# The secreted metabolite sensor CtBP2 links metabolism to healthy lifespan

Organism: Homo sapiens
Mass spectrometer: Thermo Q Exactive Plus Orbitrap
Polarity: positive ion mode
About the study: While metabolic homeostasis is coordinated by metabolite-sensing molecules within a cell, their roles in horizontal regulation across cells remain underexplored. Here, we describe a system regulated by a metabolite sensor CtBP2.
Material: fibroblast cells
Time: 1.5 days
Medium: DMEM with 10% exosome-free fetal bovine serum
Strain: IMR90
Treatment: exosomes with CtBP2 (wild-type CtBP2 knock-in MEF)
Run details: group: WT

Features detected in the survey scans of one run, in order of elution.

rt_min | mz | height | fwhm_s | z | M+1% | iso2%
15.82 | 153.041 | 2.2e4 | 9 | - | - | -
15.83 | 74.096 | 5.6e4 | 67 | - | - | -
15.86 | 141.091 | 1.8e4 | 20 | - | - | -
15.86 | 113.060 | 1.2e4 | 9 | - | - | -
15.87 | 69.113 | 5.3e4 | 16 | - | - | -
15.87 | 169.086 | 1.2e4 | 4 | - | - | -
15.90 | 132.958 | 3.2e4 | 7 | - | - | -
15.91 | 87.080 | 3.7e4 | 2 | - | - | -
15.95 | 168.979 | 8.3e4 | 8 | - | - | -
15.95 | 113.060 | 1.2e4 | 8 | - | - | -
15.97 | 69.112 | 1.4e4 | 11 | - | - | -
16.00 | 142.026 | 1.1e5 | 2 | - | - | -
16.03 | 132.958 | 2.1e4 | 2 | - | - | -
16.03 | 141.091 | 1.6e4 | 12 | - | - | -
16.03 | 83.085 | 1.4e4 | 248 | - | - | -
16.05 | 113.060 | 1.3e4 | 4 | - | - | -
16.06 | 118.086 | 1.3e5 | 5 | - | - | -
16.08 | 132.958 | 4.3e4 | 4 | 1 | 4 | -
16.08 | 136.953 | 3.2e4 | 4 | - | - | -
16.08 | 90.948 | 1.4e4 | 4 | - | - | -
16.13 | 118.086 | 1.3e5 | 2 | - | - | -
16.13 | 283.045 | 4.8e4 | 7 | 1 | 5 | -
16.13 | 424.064 | 1.5e4 | 6 | - | - | -
16.13 | 113.060 | 1.2e4 | 3 | - | - | -
16.14 | 141.091 | 1.5e4 | 2 | - | - | -
16.17 | 118.086 | 1.2e5 | 2 | - | - | -
16.19 | 113.060 | 1.2e4 | 4 | - | - | -
16.20 | 141.091 | 1.5e4 | 6 | - | - | -
16.21 | 168.979 | 8.2e4 | 7 | - | - | -
16.21 | 132.958 | 3.4e4 | 6 | - | - | -
16.21 | 170.980 | 2.7e4 | 6 | - | - | -
16.21 | 104.963 | 1.2e4 | 9 | - | - | -
16.21 | 166.986 | 1.2e4 | 29 | - | - | -
16.23 | 118.086 | 1.2e5 | 9 | - | - | -
16.23 | 113.060 | 1.2e4 | 13 | - | - | -
16.25 | 166.986 | 1.2e4 | 6 | - | - | -
16.26 | 315.142 | 2.5e4 | 4 | 1 | 10 | -
16.27 | 249.155 | 1.6e4 | 4 | - | - | -
16.27 | 498.208 | 1.6e4 | 3 | 1 | 15 | -
16.29 | 576.661 | 2.1e4 | 5 | - | - | -
16.31 | 141.091 | 1.3e4 | 4 | - | - | -
16.33 | 138.529 | 2.2e4 | 4 | - | - | -
16.34 | 156.042 | 1.4e5 | 6 | 1 | 3 | -
16.35 | 339.107 | 5.4e4 | 8 | 1 | 8 | -
16.35 | 178.565 | 1.6e4 | 3 | - | - | -
16.36 | 484.218 | 3.1e4 | 11 | 1 | 25 | -
16.36 | 138.529 | 2.3e4 | 8 | - | - | -
16.36 | 550.707 | 2.2e4 | 6 | - | - | -
16.36 | 61.132 | 1.3e4 | 8 | - | - | -
16.37 | 733.270 | 4.1e4 | 8 | 1 | 25 | -
16.37 | 189.840 | 1.4e4 | 3 | - | - | -
16.38 | 206.055 | 1.2e5 | 10 | 1 | 6 | -
16.38 | 222.029 | 9.3e4 | 3 | 1 | 5 | 7
16.38 | 132.958 | 3.3e4 | 9 | - | - | -
16.38 | 389.120 | 2.8e4 | 9 | 1 | 16 | -
16.38 | 286.597 | 2.0e4 | 8 | 2 | 23 | -
16.38 | 405.095 | 1.7e4 | 5 | - | - | -
16.38 | 378.129 | 1.2e4 | 6 | - | - | -
16.39 | 184.067 | 4.9e4 | 6 | - | - | -
16.39 | 283.998 | 4.0e4 | 10 | - | - | -
16.39 | 184.044 | 2.6e4 | 7 | - | - | -
16.39 | 301.152 | 1.4e4 | 15 | - | - | -
16.39 | 212.052 | 1.2e4 | 6 | - | - | -
16.40 | 184.077 | 6.5e4 | 7 | - | - | -
16.40 | 302.565 | 5.7e4 | 9 | 1 | 11 | 5
16.40 | 220.038 | 3.6e4 | 9 | 2 | 14 | -
16.40 | 211.033 | 3.6e4 | 7 | - | - | -
16.40 | 394.098 | 3.3e4 | 9 | 2 | 24 | -
16.40 | 458.672 | 2.6e4 | 7 | 1 | 11 | -
16.40 | 184.101 | 2.3e4 | 5 | - | - | -
16.40 | 302.008 | 1.5e4 | 12 | - | - | -
16.40 | 485.631 | 1.3e4 | 10 | 1 | 32 | -
16.41 | 184.069 | 1.2e5 | 7 | - | - | -
16.41 | 186.077 | 9.7e4 | 10 | - | - | -
16.41 | 178.566 | 1.8e4 | 4 | - | - | -
16.41 | 189.839 | 1.7e4 | 6 | - | - | -
16.41 | 294.579 | 1.5e4 | 8 | - | - | -
16.41 | 641.738 | 2.6e4 | 7 | 2 | 49 | -
16.41 | 672.249 | 1.2e4 | 5 | 3 | 73 | -
16.42 | 184.080 | 1.8e4 | 7 | - | - | -
16.43 | 65.060 | 1.4e5 | 42 | - | - | -
16.43 | 153.523 | 3.3e4 | 11 | - | - | -
16.43 | 211.033 | 2.7e4 | 3 | 2 | 17 | -
16.43 | 577.163 | 1.2e4 | 15 | - | - | -
16.46 | 184.102 | 1.7e4 | 2 | - | - | -
16.46 | 184.046 | 1.4e4 | 8 | - | - | -
16.47 | 576.660 | 2.0e4 | 7 | - | - | -
16.48 | 184.070 | 3.8e4 | 4 | - | - | -
16.48 | 141.091 | 1.3e4 | 10 | - | - | -
16.51 | 498.208 | 1.3e4 | 4 | 1 | 20 | -
16.52 | 170.057 | 4.2e4 | 9 | - | - | -
16.52 | 353.123 | 3.2e4 | 3 | 1 | 12 | -
16.52 | 249.155 | 1.5e4 | 5 | - | - | -
16.54 | 69.113 | 3.9e4 | 3 | - | - | -
16.55 | 118.086 | 1.3e5 | 9 | - | - | -
16.55 | 141.091 | 1.7e4 | 5 | 1 | 9 | -
16.55 | 113.060 | 1.3e4 | 5 | - | - | -
16.57 | 168.979 | 7.1e4 | 17 | 1 | 3 | 31
16.57 | 182.995 | 2.1e4 | 8 | - | - | -
16.57 | 180.979 | 1.6e4 | 23 | - | - | -
